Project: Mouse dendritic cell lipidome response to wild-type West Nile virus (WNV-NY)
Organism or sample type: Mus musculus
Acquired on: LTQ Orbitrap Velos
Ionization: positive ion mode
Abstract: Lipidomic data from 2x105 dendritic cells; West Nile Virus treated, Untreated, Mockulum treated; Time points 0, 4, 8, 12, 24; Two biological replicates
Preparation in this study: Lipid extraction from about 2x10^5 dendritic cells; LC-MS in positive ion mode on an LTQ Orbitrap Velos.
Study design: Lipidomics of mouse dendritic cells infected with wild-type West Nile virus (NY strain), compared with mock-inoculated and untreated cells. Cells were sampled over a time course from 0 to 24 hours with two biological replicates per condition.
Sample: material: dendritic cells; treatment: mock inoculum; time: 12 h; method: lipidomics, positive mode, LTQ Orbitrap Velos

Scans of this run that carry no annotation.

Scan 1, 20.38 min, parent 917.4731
430.143 7
431.236 100
432.166 6
487.457 4
531.654 9
664.619 7
665.402 11
674.052 5
711.445 6
746.607 6
768.465 7
832.218 5
852.588 4
861.382 8
873.795 5
881.986 8
899.319 20
900.325 13

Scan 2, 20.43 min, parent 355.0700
199.178 4
245.303 4
255.134 5
263.299 7
265.280 8
266.959 100
269.057 4
281.320 32
284.993 7
295.236 9
299.183 25
309.274 5
313.383 6
323.251 4
325.027 11
337.327 31
338.268 7
339.101 10

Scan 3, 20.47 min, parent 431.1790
215.081 4
241.172 4
271.165 11
279.099 4
319.021 6
335.132 28
375.127 100

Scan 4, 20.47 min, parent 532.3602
319.109 3
375.176 72
376.179 87
431.238 55
432.242 100
487.301 17
488.305 46
532.361 3

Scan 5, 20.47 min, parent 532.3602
431.246 25
432.247 18
487.313 100
488.280 79
488.946 3

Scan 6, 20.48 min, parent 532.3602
431.225 25
432.231 18
487.298 100
488.263 76
488.929 3

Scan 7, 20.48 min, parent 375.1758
223.054 2
263.049 64
319.112 100
375.176 44

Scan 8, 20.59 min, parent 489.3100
135.022 7
165.935 2
208.011 2
270.998 3
299.131 2
319.106 3
320.115 6
321.119 6
323.784 3
375.169 13
376.178 57
377.182 100
408.933 3
432.242 13
433.148 8
433.244 35
489.312 7

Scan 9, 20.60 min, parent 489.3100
376.189 7
377.166 11
431.347 3
432.297 33
433.212 100
433.852 4

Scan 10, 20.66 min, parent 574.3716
97.000 3
100.058 3
142.123 9
219.088 3
256.983 4
260.308 3
348.965 3
365.774 4
375.174 100
376.164 5
377.096 6
420.137 3
431.239 87
487.301 29
542.425 3

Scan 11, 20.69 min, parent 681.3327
195.017 100
195.795 2
539.379 12
621.264 2
655.403 2
663.564 6
664.607 11
673.132 3

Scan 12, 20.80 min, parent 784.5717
184.098 3
245.203 4
263.277 3
280.314 9
281.295 2
298.253 100
375.238 2
431.264 3
487.390 21
510.416 2
699.445 4
728.451 16
766.485 61
767.462 4

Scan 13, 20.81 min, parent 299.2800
246.234 6
263.210 3
264.244 21
280.318 6
281.273 100
282.220 24

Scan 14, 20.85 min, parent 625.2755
193.023 17
369.245 4
377.072 23
433.115 6
569.205 100
570.193 9
608.410 2

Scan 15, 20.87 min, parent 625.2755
193.057 17
369.191 5
377.105 22
433.168 6
569.242 100
570.269 10

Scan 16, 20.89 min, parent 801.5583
203.123 6
219.128 100
314.726 2
504.238 3
509.410 2
510.415 3
560.174 4
728.521 9
743.361 3
745.560 4
783.351 11
784.505 25

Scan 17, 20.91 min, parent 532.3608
319.112 3
375.175 96
431.238 100
487.301 45
532.361 10

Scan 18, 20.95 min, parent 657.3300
181.028 10
283.112 8
284.116 7
313.123 17
314.127 18
315.129 8
369.186 31
370.189 34
371.192 19
488.137 7
489.139 5
543.196 19
544.200 77
545.202 65
599.259 10
600.262 92
601.265 100
657.328 50

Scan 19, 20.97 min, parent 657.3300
543.266 3
544.267 9
545.249 5
599.511 17
600.363 100
601.263 55

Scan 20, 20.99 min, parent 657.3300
543.292 3
544.254 9
545.251 5
599.504 18
600.370 100
601.258 58
601.964 2

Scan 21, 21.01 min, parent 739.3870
253.113 32
431.301 24
432.272 41
487.385 71
488.476 100
531.469 21
545.441 24
577.058 22
590.866 18
598.566 22
696.466 26
704.492 19
708.473 17
709.362 19
721.283 60
722.408 51
724.483 31
728.240 37

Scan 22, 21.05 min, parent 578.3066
207.038 12
294.113 12
372.198 13
474.059 24
518.344 21
520.160 29
522.361 26
530.830 85
533.417 15
536.482 13
543.184 18
546.415 39
547.159 14
551.408 17
560.374 100
561.399 84
564.601 12
570.244 31

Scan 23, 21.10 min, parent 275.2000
89.106 7
107.060 23
147.102 8
151.144 9
163.063 17
165.110 18
177.206 23
191.117 18
201.140 7
205.203 5
207.181 7
219.210 11
229.219 14
233.202 6
239.252 9
247.175 54
257.212 100
258.212 6

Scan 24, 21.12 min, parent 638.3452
337.026 3
393.090 10
394.092 6
427.079 4
470.124 3
483.141 12
525.184 7
526.187 26
581.247 14
582.251 100

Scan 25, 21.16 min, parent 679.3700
133.087 100
134.091 19
177.114 25
246.892 8
269.178 9
291.236 27
292.237 32
335.264 10
351.317 10
375.156 14
381.654 10
383.692 10
497.918 9
498.390 10
510.265 9

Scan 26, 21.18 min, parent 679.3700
607.358 3
641.530 2
661.601 12
662.447 100
663.120 2

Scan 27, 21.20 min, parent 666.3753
147.118 4
159.082 3
215.145 7
223.054 19
241.064 3
243.176 2
244.999 3
271.208 12
279.117 25
297.128 3
335.180 8
377.094 6
397.063 2
433.158 28
453.127 22
509.190 56
565.253 8
621.315 100

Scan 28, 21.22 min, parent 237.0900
116.969 70
134.980 12
152.990 3
195.038 100
237.086 15

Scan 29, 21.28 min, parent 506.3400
93.096 3
96.924 3
122.906 3
199.046 3
341.927 3
351.020 3
375.169 9
376.180 30
377.182 52
432.242 31
433.245 100
436.242 3
447.757 2
489.307 75

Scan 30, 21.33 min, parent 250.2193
67.077 5
109.097 6
123.137 13
138.106 30
147.895 4
151.107 16
162.194 4
179.100 3
188.195 3
191.189 4
194.117 39
204.149 17
205.226 10
208.259 8
215.273 12
222.201 9
232.206 93
233.211 100
